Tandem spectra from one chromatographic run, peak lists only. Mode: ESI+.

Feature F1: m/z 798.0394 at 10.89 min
#m/e, RA
117.0923, 27
161.1167, 16
389.2537, 14
447.2927, 22
504.3287, 17
505.3380, 23
549.3610, 23
563.3761, 23
593.3892, 15
607.4075, 29
608.4067, 16
651.4302, 18
665.4486, 37
679.4636, 20
709.4735, 22
723.4844, 22
767.5125, 15
781.5318, 32
795.3135, 26
795.5582, 23
796.2982, 23
798.0403, 100

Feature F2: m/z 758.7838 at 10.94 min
#m/e, RA
117.0917, 47
175.1316, 58
233.1757, 62
331.2145, 42
389.2517, 77
433.2764, 42
447.2924, 48
491.3172, 41
505.3327, 75
549.3621, 38
563.3787, 100
564.3817, 45
605.3980, 41
607.4029, 66
621.4178, 89
622.4207, 39
679.4600, 58
723.4796, 62
737.5068, 45
756.0215, 41
756.2681, 42
758.7889, 51

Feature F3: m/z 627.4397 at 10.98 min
#m/e, RA
309.2180, 10
310.2234, 4
341.2099, 82
342.2137, 17
343.2101, 4
347.2178, 3
583.4526, 4
624.4194, 3
625.4819, 2
627.4397, 100

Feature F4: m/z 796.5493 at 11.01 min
#m/e, RA
115.0764, 29
117.0908, 54
157.1069, 24
175.1335, 37
233.1756, 28
389.2525, 26
447.2939, 33
453.2930, 32
491.3214, 32
505.3330, 33
563.3797, 36
607.4033, 45
621.4207, 32
665.4498, 41
679.4632, 29
680.4750, 26
709.4709, 33
723.4911, 55
737.5024, 24
767.5133, 34
781.5287, 44
796.5507, 100

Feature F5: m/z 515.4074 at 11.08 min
#m/e, RA
193.1205, 83
194.1234, 13
195.1250, 3
237.1100, 66
238.1134, 9
471.4186, 3
515.4069, 100

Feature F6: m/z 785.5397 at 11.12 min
#m/e, RA
117.0907, 71
157.1203, 41
389.2449, 69
447.2913, 68
491.3157, 56
505.3318, 45
563.3748, 60
569.3719, 48
607.4008, 46
608.4098, 40
621.4158, 55
665.4459, 47
679.4649, 46
709.4645, 44
723.4875, 68
737.4954, 42
781.5298, 39
782.5276, 51
783.0281, 40
783.2756, 42
783.5257, 52
785.5372, 100

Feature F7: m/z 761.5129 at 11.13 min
#m/e, RA
117.0921, 23
161.1165, 21
175.1318, 20
233.1741, 18
371.2357, 15
375.2293, 16
389.2543, 21
402.7691, 16
431.2802, 17
447.2917, 21
491.3142, 16
505.3357, 21
549.3591, 17
563.3801, 22
607.4025, 17
621.4149, 34
665.4426, 24
679.4626, 24
723.4836, 34
737.5018, 24
759.7646, 24
761.5137, 100

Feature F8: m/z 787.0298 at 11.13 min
#m/e, RA
115.0746, 24
117.0923, 36
175.1333, 37
433.2766, 21
447.2938, 27
491.3155, 21
505.3321, 30
549.3597, 26
563.3721, 33
564.3842, 21
607.3970, 25
621.4174, 22
665.4463, 37
679.4583, 24
723.4879, 40
737.4944, 22
738.4954, 22
767.5110, 20
781.5279, 27
783.5259, 33
785.2897, 36
787.0320, 100

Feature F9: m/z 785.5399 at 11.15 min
#m/e, RA
115.0750, 32
117.0906, 77
175.1327, 67
233.1752, 33
389.2496, 37
447.2938, 50
505.3341, 62
549.3621, 51
563.3763, 69
605.3978, 39
607.3984, 100
621.4147, 54
665.4432, 49
666.4518, 38
679.4561, 53
709.4725, 32
723.4877, 62
724.4841, 40
781.5276, 61
783.2795, 44
783.5285, 61
785.5433, 93

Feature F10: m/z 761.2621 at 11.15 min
#m/e, RA
117.0907, 25
175.1333, 19
244.1656, 16
375.2301, 15
389.2512, 15
447.2934, 18
505.3300, 17
549.3664, 19
563.3735, 24
569.3687, 14
576.3829, 14
607.4003, 14
621.4166, 33
622.4210, 18
665.4478, 28
679.4596, 27
680.4595, 20
723.4836, 20
724.4885, 21
756.0199, 16
758.7905, 18
761.2625, 100

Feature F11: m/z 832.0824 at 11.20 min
#m/e, RA
117.0919, 94
147.1016, 51
166.1000, 54
173.1163, 65
186.1218, 77
208.1382, 51
233.1740, 62
447.2921, 57
477.2975, 64
540.3542, 55
549.3618, 54
593.3893, 89
607.4029, 80
679.4614, 100
709.4695, 57
753.4924, 69
767.5118, 94
797.5504, 57
826.5825, 55
829.5535, 64
830.5612, 56
832.0826, 83

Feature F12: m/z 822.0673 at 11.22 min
#m/e, RA
117.0917, 37
143.1057, 24
389.2511, 24
447.2927, 23
491.3195, 27
505.3337, 31
511.3368, 28
549.3623, 45
563.3787, 32
593.3923, 23
607.4073, 39
621.4179, 32
665.4440, 54
666.4510, 26
679.4593, 21
709.4715, 35
723.4844, 27
767.5114, 25
781.5320, 25
819.5560, 27
820.0517, 23
822.0713, 100

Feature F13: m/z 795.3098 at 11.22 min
#m/e, RA
115.0773, 68
117.0918, 78
175.1329, 100
505.3377, 95
540.3511, 54
549.3617, 63
563.3773, 78
569.3738, 59
593.3865, 57
607.4027, 75
651.4317, 99
665.4490, 88
679.4647, 60
680.4696, 56
723.4872, 62
724.4950, 52
737.5026, 62
767.5105, 62
781.5232, 68
791.0443, 54
792.5455, 64
795.3149, 100

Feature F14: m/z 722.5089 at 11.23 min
#m/e, RA
157.1206, 4
186.1258, 6
233.1741, 4
447.2932, 7
495.2635, 8
496.2762, 6
505.3368, 5
518.3428, 5
549.3572, 4
552.3516, 4
561.3640, 4
563.3777, 4
607.4014, 7
621.4141, 5
622.4223, 6
663.4493, 10
664.4545, 5
665.4498, 4
679.4671, 6
685.4358, 100
686.4402, 13
722.5106, 7

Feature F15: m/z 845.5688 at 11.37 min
#m/e, RA
115.0744, 62
161.1176, 71
175.1340, 55
505.3373, 68
535.3429, 43
549.3611, 66
562.3698, 58
593.3848, 57
607.4006, 49
651.4329, 58
665.4424, 75
666.4483, 69
709.4686, 46
723.4895, 64
767.5118, 67
781.5371, 43
825.5494, 43
839.5685, 45
843.0936, 56
843.6005, 51
844.0681, 47
845.5687, 100

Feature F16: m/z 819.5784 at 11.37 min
#m/e, RA
117.0907, 53
175.1337, 38
389.2517, 47
447.2900, 62
505.3351, 81
540.3530, 41
549.3630, 49
563.3754, 75
593.3875, 45
607.4033, 98
621.4174, 45
651.4269, 66
652.4347, 38
665.4404, 94
679.4561, 63
695.4583, 38
709.4716, 79
723.4861, 100
737.5021, 39
767.5093, 38
781.5297, 69
819.5670, 41

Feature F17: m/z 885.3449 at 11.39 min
#m/e, RA
115.0763, 30
157.1007, 16
161.1156, 30
173.1144, 16
175.1332, 17
186.1235, 23
205.1447, 20
277.2054, 16
433.2729, 21
447.2913, 19
665.4395, 27
693.4432, 16
709.4691, 17
767.5173, 38
811.5368, 22
825.5554, 21
870.5850, 17
882.6139, 23
882.8601, 19
883.1276, 37
883.5938, 27
885.3454, 100

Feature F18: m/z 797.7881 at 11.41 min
#m/e, RA
115.0754, 10
117.0910, 12
161.1176, 10
175.1321, 22
431.2747, 13
433.2795, 10
491.3225, 14
505.3333, 14
549.3611, 15
562.3617, 10
563.3762, 17
607.4025, 20
621.4188, 20
651.4276, 11
665.4415, 15
679.4581, 13
709.4727, 13
723.4858, 13
767.5097, 12
795.3107, 19
795.5604, 19
797.7892, 100

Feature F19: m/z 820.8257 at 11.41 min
#m/e, RA
115.0743, 41
117.0913, 68
161.1179, 38
175.1334, 54
389.2544, 46
433.2750, 42
491.3161, 36
505.3347, 38
549.3620, 42
550.3616, 36
563.3771, 67
593.3873, 59
607.4039, 51
608.4044, 40
621.4144, 37
665.4453, 77
723.4854, 41
767.5106, 44
781.5274, 50
817.8104, 38
818.3178, 61
820.8289, 100

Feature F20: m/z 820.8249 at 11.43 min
#m/e, RA
115.0768, 34
117.0912, 43
161.1188, 34
447.2927, 38
491.3187, 35
505.3324, 53
533.3484, 35
549.3608, 54
563.3742, 37
607.4009, 82
621.4193, 52
651.4270, 47
665.4440, 73
679.4570, 43
709.4697, 68
723.4877, 61
737.5036, 36
767.5113, 43
781.5233, 48
782.5372, 34
817.8145, 48
820.8260, 100

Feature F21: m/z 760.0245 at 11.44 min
#m/e, RA
115.0748, 30
117.0906, 51
175.1325, 39
331.2154, 27
447.2945, 41
489.3259, 52
491.3179, 30
505.3344, 46
518.3409, 28
549.3625, 38
563.3748, 62
598.3926, 26
607.4050, 44
621.4177, 37
622.4221, 34
665.4462, 51
666.4518, 27
680.4625, 35
723.4840, 28
737.4991, 32
756.2771, 28
760.0279, 100

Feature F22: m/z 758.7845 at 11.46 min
#m/e, RA
175.1305, 64
389.2499, 78
429.2853, 53
447.2932, 56
448.2955, 57
489.8237, 45
491.3213, 45
505.3369, 73
518.3441, 48
549.3571, 78
563.3694, 100
569.3741, 55
593.3772, 45
607.4007, 71
621.4176, 69
665.4462, 83
679.4639, 45
680.4606, 45
723.4881, 74
737.4961, 53
756.0279, 43
758.7864, 86

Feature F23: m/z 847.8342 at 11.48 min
#m/e, RA
103.0743, 34
115.0752, 37
117.0908, 44
161.1158, 42
173.1178, 34
433.2820, 44
533.3481, 40
549.3624, 42
607.4012, 55
651.4351, 35
665.4453, 56
666.4401, 38
709.4745, 47
723.4937, 51
767.5103, 35
825.5544, 43
834.8038, 40
845.0687, 44
845.3173, 61
845.5716, 54
846.0916, 43
847.8308, 100

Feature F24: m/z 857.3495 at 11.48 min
#m/e, RA
115.0757, 53
117.0924, 45
161.1193, 37
172.1084, 33
186.1221, 36
491.3223, 42
549.3641, 38
579.3760, 36
593.3844, 56
607.3996, 49
613.4037, 32
621.4206, 41
642.4272, 39
651.4263, 60
666.4482, 33
709.4760, 46
723.4862, 40
737.4990, 34
767.5132, 41
781.5309, 56
854.5925, 52
857.3518, 100

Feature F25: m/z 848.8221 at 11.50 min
#m/e, RA
117.0918, 14
147.1003, 14
491.3200, 12
505.3316, 14
549.3614, 18
575.3763, 13
607.4059, 17
651.4279, 16
665.4417, 19
723.4868, 21
767.5110, 14
781.5351, 18
825.5493, 21
834.3076, 17
839.5677, 15
845.0577, 17
845.3196, 12
845.5654, 15
845.8149, 18
846.0952, 14
846.3424, 14
848.8274, 100

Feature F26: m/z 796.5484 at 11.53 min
#m/e, RA
117.0903, 29
161.1163, 20
175.1336, 22
186.1223, 18
433.2807, 24
447.2953, 24
505.3299, 21
510.3286, 17
549.3641, 29
563.3759, 34
607.4008, 27
651.4288, 20
665.4436, 49
679.4547, 30
709.4673, 20
723.4867, 31
737.4973, 19
767.5137, 26
781.5282, 23
792.3008, 25
794.5261, 26
796.5502, 100

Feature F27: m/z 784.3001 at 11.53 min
#m/e, RA
157.1036, 50
161.1180, 43
173.1151, 51
175.1337, 39
389.2503, 38
447.2936, 61
491.3213, 44
505.3322, 73
549.3578, 52
569.3770, 41
607.4019, 64
621.4176, 90
622.4204, 39
651.4258, 41
665.4422, 95
723.4850, 74
767.5060, 46
780.0426, 53
781.5289, 100
781.7797, 38
782.0445, 40
784.3018, 51

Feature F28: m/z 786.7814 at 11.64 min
#m/e, RA
115.0753, 13
117.0918, 13
389.2533, 15
447.2948, 18
482.3135, 11
505.3316, 14
549.3606, 13
563.3787, 27
564.3766, 11
607.4054, 16
621.4162, 14
665.4461, 24
666.4492, 12
723.4874, 19
767.5106, 16
772.2668, 13
781.5325, 20
783.2718, 13
783.5247, 16
783.7785, 11
784.5466, 14
786.7829, 100

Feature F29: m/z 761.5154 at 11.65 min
#m/e, RA
117.0908, 20
175.1333, 24
389.2537, 12
447.2993, 12
489.3083, 16
505.3312, 26
549.3638, 22
563.3725, 38
607.4016, 13
621.4149, 22
622.4222, 13
665.4426, 22
666.4448, 17
679.4612, 19
681.4661, 14
723.4832, 15
738.5011, 14
756.0242, 12
758.0195, 13
759.0298, 22
759.7736, 27
761.5140, 100

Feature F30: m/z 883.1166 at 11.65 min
#m/e, RA
115.0751, 57
117.0925, 80
143.1063, 72
161.1181, 66
173.1170, 73
175.1338, 68
417.2619, 64
533.3392, 52
535.3517, 61
549.3574, 61
593.3906, 63
607.4001, 61
651.4317, 73
665.4485, 73
709.4742, 100
723.4874, 92
724.4869, 60
767.5119, 51
781.5294, 71
825.5509, 87
870.5924, 60
883.1194, 79

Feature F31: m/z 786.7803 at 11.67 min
#m/e, RA
117.0917, 15
161.1173, 8
233.1764, 11
331.2143, 7
389.2542, 12
491.3198, 8
505.3345, 16
549.3602, 16
607.4046, 17
621.4172, 12
665.4412, 19
709.4677, 10
723.4869, 12
767.5093, 7
781.2885, 10
781.5297, 14
783.2773, 9
783.5323, 10
784.0449, 11
784.3011, 9
784.5464, 8
786.7819, 100

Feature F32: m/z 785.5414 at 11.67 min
#m/e, RA
117.0908, 29
175.1316, 38
186.1248, 26
389.2537, 27
482.3096, 27
491.3130, 33
505.3328, 42
549.3596, 45
563.3737, 40
607.3990, 42
621.4196, 61
665.4424, 59
679.4605, 44
723.4889, 30
767.5076, 26
781.5294, 39
782.2737, 26
782.5327, 25
783.0227, 31
783.2748, 38
783.5295, 32
785.5421, 100

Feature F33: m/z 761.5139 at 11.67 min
#m/e, RA
115.0754, 13
117.0926, 16
175.1321, 11
389.2505, 10
433.2744, 10
447.2908, 17
482.3116, 12
505.3346, 17
525.3488, 10
549.3583, 12
563.3740, 16
608.3965, 12
621.4210, 23
665.4443, 15
679.4559, 16
709.4720, 13
723.4871, 22
736.4886, 11
737.5023, 17
738.5161, 12
759.7682, 15
761.5141, 100

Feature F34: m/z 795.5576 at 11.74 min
#m/e, RA
115.0755, 61
117.0920, 59
186.1208, 61
313.2001, 45
389.2522, 58
431.7807, 47
447.2930, 65
491.3194, 42
504.3255, 54
505.3361, 68
549.3613, 79
563.3738, 47
607.4050, 68
621.4164, 99
646.9376, 44
665.4453, 100
671.4402, 52
723.4841, 64
781.5281, 50
792.3074, 47
792.7872, 54
795.5547, 60

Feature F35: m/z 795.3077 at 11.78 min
#m/e, RA
117.0921, 79
175.1339, 89
233.1759, 86
389.2471, 64
433.2758, 63
447.2930, 72
491.3204, 82
505.3328, 91
562.3694, 100
563.3800, 60
593.3935, 64
607.4039, 93
619.3994, 86
620.9113, 60
621.4193, 62
649.4300, 66
665.4492, 66
679.4623, 80
723.4856, 99
767.5133, 62
781.5279, 77
791.8011, 60

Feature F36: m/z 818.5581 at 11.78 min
#m/e, RA
115.0771, 50
117.0896, 76
161.1159, 57
173.1175, 50
175.1328, 80
219.1602, 60
433.2792, 56
453.2901, 48
540.3583, 54
549.3624, 65
563.3773, 48
607.4002, 100
621.4180, 53
651.4261, 55
665.4467, 75
666.4457, 45
677.4419, 48
679.4603, 75
709.4693, 57
723.4879, 76
737.4961, 66
798.0398, 61

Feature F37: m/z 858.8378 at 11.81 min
#m/e, RA
115.0780, 22
117.0917, 28
173.1145, 18
175.1349, 31
447.2982, 19
505.3337, 23
562.8654, 19
593.3889, 31
607.4015, 29
608.4072, 25
651.4241, 28
665.4409, 22
679.4584, 29
693.4478, 18
709.4727, 29
723.4871, 26
781.5273, 23
823.5579, 19
856.5724, 24
856.5876, 22
857.1022, 22
858.8397, 100

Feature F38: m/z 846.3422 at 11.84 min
#m/e, RA
103.0753, 39
115.0743, 43
117.0902, 49
161.1170, 42
175.1339, 70
424.2672, 49
491.3216, 44
549.3589, 67
563.3770, 47
593.3912, 43
607.4011, 58
621.4118, 39
651.4274, 39
665.4441, 78
679.4634, 42
700.4600, 39
709.4683, 39
723.4839, 53
767.5174, 100
781.5291, 46
825.5549, 82
846.3453, 75

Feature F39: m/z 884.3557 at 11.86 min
#m/e, RA
115.0746, 42
161.1192, 45
175.1332, 35
233.1734, 36
433.2769, 48
505.3343, 30
526.3427, 35
549.3643, 42
563.3781, 49
593.3864, 35
607.4030, 36
651.4289, 60
665.4488, 38
709.4728, 49
723.4847, 55
767.5151, 43
782.5356, 33
825.5586, 32
848.8284, 53
881.8334, 30
882.0890, 30
884.3584, 100

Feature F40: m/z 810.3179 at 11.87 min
#m/e, RA
117.0918, 38
175.1328, 48
179.1169, 36
505.3325, 44
511.3396, 43
511.8288, 34
563.3708, 54
599.3870, 34
607.4028, 45
621.4163, 68
627.4154, 34
651.4240, 34
665.4424, 53
723.4871, 62
768.5126, 36
781.5259, 47
797.7933, 34
807.0500, 46
807.5583, 37
808.0577, 43
808.5544, 85
808.7951, 100

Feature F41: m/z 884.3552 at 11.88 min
#m/e, RA
157.1211, 31
161.1174, 47
175.1330, 27
389.2518, 30
433.2766, 32
491.3218, 26
549.3611, 48
591.3864, 26
593.3884, 29
607.4031, 55
621.4119, 29
651.4269, 32
665.4451, 74
709.4724, 47
710.4829, 26
723.4830, 40
768.5165, 32
781.5282, 30
881.5903, 40
881.8418, 36
882.6049, 29
884.3647, 100

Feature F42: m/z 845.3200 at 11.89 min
#m/e, RA
117.0893, 54
161.1169, 66
173.1192, 73
233.1753, 59
491.3168, 55
549.3632, 75
593.3884, 57
598.3927, 50
607.4016, 61
608.4097, 65
651.4280, 65
665.4458, 100
666.4413, 67
679.4587, 67
709.4697, 54
723.4854, 70
737.5029, 66
767.5130, 66
825.5572, 71
843.0826, 54
843.5829, 68
845.3286, 76

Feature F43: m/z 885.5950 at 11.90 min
#m/e, RA
115.0758, 12
117.0909, 10
161.1189, 12
491.3178, 9
535.3438, 10
540.3519, 9
549.3621, 12
563.3796, 9
607.4043, 12
651.4330, 10
665.4430, 14
709.4711, 9
723.4857, 9
753.4988, 11
825.5577, 13
848.5656, 11
848.8238, 10
849.0682, 10
882.8639, 17
883.6042, 10
883.8638, 23
885.5981, 100

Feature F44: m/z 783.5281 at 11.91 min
#m/e, RA
115.0752, 39
117.0909, 40
233.1741, 48
389.2504, 63
447.2903, 98
491.3173, 54
505.3362, 92
549.3621, 55
563.3758, 100
607.3998, 95
621.4167, 62
622.4216, 51
651.4294, 39
665.4403, 86
679.4610, 60
723.4871, 71
737.5001, 66
767.5075, 42
781.2831, 49
781.5311, 92
781.7932, 49
783.5262, 57

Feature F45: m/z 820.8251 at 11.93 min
#m/e, RA
117.0913, 60
175.1326, 52
447.2930, 56
482.3118, 36
504.3300, 49
505.3345, 59
535.3425, 42
549.3618, 61
563.3740, 74
593.3821, 42
607.3972, 63
621.4174, 76
651.4257, 45
665.4442, 76
679.4544, 52
709.4695, 45
723.4826, 59
737.5034, 40
753.4968, 38
767.5132, 59
781.5267, 65
820.8239, 100

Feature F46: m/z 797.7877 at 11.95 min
#m/e, RA
115.0760, 23
175.1310, 11
375.2361, 12
433.2769, 19
447.2931, 13
482.3127, 10
491.3226, 10
505.3359, 13
511.3206, 10
533.3501, 10
549.3618, 12
563.3752, 19
575.3723, 10
621.4188, 14
665.4443, 10
666.4337, 10
679.4586, 18
781.5214, 20
792.2913, 12
795.2955, 11
795.5528, 19
797.7880, 100

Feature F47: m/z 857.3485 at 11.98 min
#m/e, RA
117.0916, 60
157.1046, 46
161.1172, 100
208.1365, 58
219.1596, 46
430.2695, 46
475.3068, 48
491.3241, 58
549.3589, 57
563.3730, 49
576.3792, 52
613.9090, 46
651.4245, 61
709.4728, 55
723.4828, 73
737.4988, 43
767.5134, 58
781.5256, 51
812.2938, 63
823.2958, 68
854.0712, 45
857.3505, 89

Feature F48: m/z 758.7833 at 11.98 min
#m/e, RA
117.0913, 54
175.1351, 36
219.1568, 38
233.1745, 33
389.2529, 50
424.2755, 41
433.2787, 40
503.3195, 31
505.3315, 47
506.3402, 43
535.3371, 51
547.3641, 46
549.3642, 60
593.3870, 32
607.4005, 47
621.4151, 65
651.4203, 41
665.4447, 41
679.4510, 69
723.4865, 64
737.4976, 100
756.2719, 40

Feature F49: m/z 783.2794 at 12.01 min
#m/e, RA
117.0908, 50
161.1153, 58
175.1323, 84
313.1949, 54
390.2541, 60
447.2945, 94
505.3394, 83
549.3641, 53
550.3619, 54
562.3699, 49
563.3773, 89
569.3735, 50
607.4003, 81
608.4003, 49
621.4204, 100
665.4443, 74
666.4463, 54
679.4655, 94
709.4730, 54
723.4807, 85
737.5029, 80
781.5258, 86

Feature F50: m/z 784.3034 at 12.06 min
#m/e, RA
117.0919, 51
175.1349, 43
447.2934, 59
491.3196, 61
505.3342, 74
563.3776, 79
593.3874, 51
607.4062, 83
621.4194, 100
651.4357, 42
665.4431, 62
666.4498, 46
679.4588, 61
709.4696, 43
723.4859, 76
737.5049, 43
767.5158, 49
780.5458, 42
781.2802, 54
781.5331, 82
782.5534, 48
784.3094, 59

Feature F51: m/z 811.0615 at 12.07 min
#m/e, RA
175.1342, 37
453.2974, 31
491.3227, 35
505.3385, 50
549.3652, 45
563.3783, 51
564.3831, 35
607.4094, 54
621.4189, 37
665.4455, 63
679.4570, 32
709.4738, 42
723.4924, 57
724.4968, 47
781.5302, 43
807.5684, 37
807.8051, 32
808.7986, 59
809.0461, 73
809.2998, 48
809.5571, 47
811.0681, 100

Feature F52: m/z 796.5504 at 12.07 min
#m/e, RA
115.0760, 36
161.1178, 24
233.1779, 21
395.2474, 22
438.2866, 19
447.2950, 29
474.2931, 25
505.3380, 23
533.3531, 24
547.3399, 20
569.3733, 21
607.4106, 32
608.4174, 20
621.4212, 21
627.4229, 20
628.4371, 20
651.4313, 20
665.4486, 33
679.4531, 28
753.4991, 23
794.5410, 26
796.5434, 100

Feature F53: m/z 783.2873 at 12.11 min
#m/e, RA
115.0745, 37
117.0913, 54
173.1154, 37
175.1331, 69
233.1761, 54
244.1649, 40
431.2743, 38
447.2939, 79
460.2986, 42
491.3219, 62
504.3275, 54
505.3387, 50
533.3491, 40
549.3615, 54
563.3776, 49
607.4056, 55
621.4180, 90
665.4440, 100
679.4580, 86
723.4885, 99
737.5035, 47
781.5317, 92

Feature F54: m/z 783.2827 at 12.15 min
#m/e, RA
175.1335, 40
179.1185, 36
233.1765, 32
389.2524, 31
433.2790, 51
447.2953, 71
482.3170, 60
491.3214, 39
505.3324, 76
518.3347, 46
549.3611, 93
563.3734, 70
607.4022, 62
621.4179, 74
665.4449, 63
679.4575, 100
709.4680, 40
723.4897, 60
737.5029, 60
781.0361, 36
781.5286, 65
783.2893, 39

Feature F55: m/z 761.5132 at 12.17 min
#m/e, RA
117.0948, 34
161.1175, 39
186.1250, 30
233.1733, 35
447.2930, 35
505.3332, 28
547.3572, 30
549.3581, 32
550.3616, 28
554.3586, 28
563.3798, 29
576.3889, 29
621.4184, 50
665.4427, 39
666.4465, 30
679.4566, 38
723.4809, 30
746.5041, 26
755.7721, 42
757.5083, 34
759.7781, 42
761.5162, 100

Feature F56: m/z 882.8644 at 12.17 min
#m/e, RA
115.0743, 42
117.0903, 52
161.1153, 94
179.1159, 69
208.1367, 41
433.2789, 42
447.2927, 51
491.3219, 45
519.3361, 46
549.3607, 79
563.3759, 47
607.3999, 49
608.4094, 52
665.4468, 59
679.4537, 65
709.4675, 100
723.4843, 68
767.5147, 50
811.5443, 48
880.8553, 68
881.1111, 42
882.8665, 73

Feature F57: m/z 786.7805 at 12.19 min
#m/e, RA
117.0910, 10
173.1178, 8
179.1180, 8
389.2501, 13
447.2912, 9
491.3167, 9
505.3333, 9
563.3757, 16
607.4028, 15
621.4171, 14
622.4203, 9
665.4457, 13
679.4577, 10
709.4727, 8
723.4820, 13
737.5027, 11
781.5350, 9
783.2805, 8
783.5284, 9
784.5489, 10
784.8100, 9
786.7844, 100

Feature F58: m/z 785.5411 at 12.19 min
#m/e, RA
175.1330, 21
447.2927, 19
505.3336, 28
518.3336, 22
539.3479, 16
549.3610, 27
563.3767, 28
607.3997, 33
621.4183, 41
651.4344, 18
665.4410, 24
679.4610, 24
709.4785, 19
723.4856, 32
767.5122, 18
781.2845, 18
781.5295, 32
782.0332, 17
783.2811, 19
783.5255, 32
783.7847, 33
785.5423, 100

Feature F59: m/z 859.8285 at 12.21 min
#m/e, RA
103.0760, 12
117.0919, 11
161.1176, 18
219.1595, 11
424.2772, 12
504.3205, 11
505.3322, 12
547.3508, 13
563.3778, 11
591.3824, 10
621.4197, 11
651.4288, 15
665.4476, 16
709.4662, 13
737.5056, 12
767.5183, 12
823.0536, 17
823.2930, 11
856.3119, 11
857.3458, 14
857.5964, 14
859.8297, 100

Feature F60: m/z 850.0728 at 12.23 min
#m/e, RA
533.3437, 20
549.3619, 25
562.3639, 22
607.4072, 32
651.4332, 33
665.4431, 28
679.4622, 20
709.4708, 21
781.5311, 23
808.7981, 20
811.5399, 21
812.2982, 26
812.5556, 27
825.5568, 22
846.3421, 57
847.0945, 27
847.3321, 53
847.5868, 100
847.8325, 71
848.0881, 63
848.3357, 55
850.0778, 35

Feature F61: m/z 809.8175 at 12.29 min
#m/e, RA
117.0907, 62
173.1179, 58
175.1329, 70
389.2532, 58
447.2945, 60
505.3311, 70
511.3434, 52
563.3773, 81
593.3873, 57
607.4014, 93
621.4203, 100
651.4292, 72
665.4427, 92
666.4461, 60
679.4639, 97
709.4646, 74
723.4813, 75
767.5096, 72
781.5309, 96
806.8085, 70
807.8069, 55
809.8255, 52

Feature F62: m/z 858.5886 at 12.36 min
#m/e, RA
117.0927, 57
147.1018, 38
161.1183, 51
179.1176, 48
219.1592, 42
447.2838, 38
491.3162, 33
497.3119, 33
535.3463, 33
549.3592, 65
578.3757, 32
593.3860, 38
607.4044, 46
642.4244, 40
709.4723, 38
723.4865, 51
724.4810, 32
781.5283, 36
793.5421, 32
823.2986, 43
825.5486, 47
858.5867, 100

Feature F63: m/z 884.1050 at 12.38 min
#m/e, RA
103.0775, 30
115.0746, 48
161.1176, 36
173.1196, 30
208.1368, 36
477.3061, 30
526.3400, 34
563.3698, 34
607.4023, 62
621.4173, 31
651.4259, 30
665.4479, 38
709.4702, 36
723.4880, 31
767.5048, 59
768.5099, 35
781.5331, 37
849.0828, 30
870.5922, 34
880.1136, 32
882.6044, 45
884.1137, 100

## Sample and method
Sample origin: Cyanobacteria
MS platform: maXis
Data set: Cyanobacteria Plate 32 33 34
